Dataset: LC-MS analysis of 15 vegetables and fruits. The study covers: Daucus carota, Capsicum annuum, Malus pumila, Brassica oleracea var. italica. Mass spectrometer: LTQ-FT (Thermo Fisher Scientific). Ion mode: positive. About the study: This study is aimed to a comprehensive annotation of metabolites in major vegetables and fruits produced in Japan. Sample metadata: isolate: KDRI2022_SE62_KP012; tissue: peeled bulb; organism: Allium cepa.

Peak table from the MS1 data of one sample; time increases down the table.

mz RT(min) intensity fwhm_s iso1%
293.145 11.79 4.4e6 20 12
634.271 11.79 2.5e5 14 63
585.282 11.79 2.1e5 12 -
780.333 11.79 1.6e5 9 -
184.073 11.79 1.4e5 13 -
846.059 11.79 1.4e5 16 -
877.413 11.79 1.1e5 9 -
171.076 11.79 9.5e4 15 -
611.603 11.79 8.3e4 19 -
147.076 11.83 1.2e6 20 6
750.202 11.83 2.8e5 22 -
674.482 11.83 2.0e5 31 -
707.306 11.83 1.8e5 14 -
964.820 11.83 1.4e5 63 -
615.789 11.83 1.3e5 35 -
962.241 11.83 1.3e5 18 -
967.427 11.83 1.2e5 31 -
330.142 11.83 1.1e5 14 -
562.952 11.83 9.9e4 20 -
130.050 11.83 7.9e4 9 -
683.258 11.86 2.1e5 14 -
756.290 11.86 1.8e5 12 -
670.709 11.86 7.8e4 64 -
393.125 11.89 2.1e5 23 -
635.169 11.89 1.4e5 13 -
610.224 11.89 9.1e4 14 -
295.113 11.96 7.8e4 20 -
299.090 12.02 1.1e6 12 -
258.110 12.09 3.5e6 17 9
148.060 12.09 4.5e5 15 -
152.037 12.09 3.2e5 18 -
304.161 12.16 1.9e5 14 -
332.100 12.16 1.2e5 14 -
328.122 12.16 1.2e5 40 -
299.072 12.16 1.0e5 14 -
291.118 12.21 1.1e5 19 -
343.123 12.27 1.2e6 13 -
309.129 12.27 1.2e6 19 12
279.047 12.27 2.5e5 13 -
455.114 12.27 1.5e5 15 -
273.107 12.27 6.9e4 15 -
490.176 12.32 7.7e5 23 21
494.153 12.32 6.6e5 26 17
417.159 12.32 2.6e5 12 -
656.203 12.32 1.3e5 18 -
814.275 12.32 8.1e4 15 -
505.174 12.37 4.4e5 22 18
423.089 12.37 2.7e5 33 -
282.118 12.37 1.2e5 15 -
613.689 12.37 7.6e4 84 -
264.107 12.37 6.8e4 22 -
487.165 12.41 1.1e6 22 19
472.165 12.41 3.7e5 19 -
811.270 12.41 3.0e5 22 38
476.140 12.41 2.0e5 12 -
634.218 12.41 1.6e5 19 -
408.149 12.41 1.5e5 22 -
747.087 12.41 1.2e5 47 -
384.149 12.41 1.1e5 26 -
638.194 12.41 9.3e4 12 -
259.081 12.41 7.2e4 19 -
325.112 12.47 2.8e7 22 15
649.217 12.47 6.8e6 19 26
289.091 12.47 8.9e5 22 14
342.139 12.47 8.1e5 22 -
314.090 12.47 4.0e5 19 -
271.081 12.47 1.4e5 22 -
492.139 12.47 1.1e5 16 -
451.144 12.47 9.0e4 19 -
525.121 12.52 6.2e5 25 -
363.068 12.52 4.4e5 22 -
504.192 12.52 4.2e5 22 -
307.102 12.52 3.8e5 22 -
310.113 12.52 1.3e5 22 -
667.227 12.58 5.4e5 20 30
687.173 12.58 3.7e5 26 29
219.026 12.58 3.7e5 30 -
281.080 12.58 3.2e5 17 -
666.244 12.58 2.5e5 26 -
204.086 12.58 1.7e5 36 -
849.225 12.58 1.4e5 23 -
828.289 12.58 8.9e4 26 -
527.124 12.58 8.6e4 14 -
198.097 12.58 8.4e4 36 -
145.049 12.58 8.0e4 29 -
867.233 12.69 1.0e5 33 -
705.184 12.75 3.3e5 36 -
885.250 12.75 1.4e5 28 -
723.194 12.81 5.1e5 43 24
446.186 12.81 2.8e5 18 16
475.176 12.81 1.3e5 24 -
712.197 12.81 1.1e5 14 -
738.152 12.81 1.0e5 18 -
541.140 12.81 9.2e4 14 -
476.197 12.87 5.7e5 14 23
618.236 12.87 2.2e5 13 -
489.194 12.87 1.8e5 18 -
355.099 12.93 3.5e6 13 15
862.284 12.93 2.5e6 16 36
178.053 12.93 1.3e6 16 6
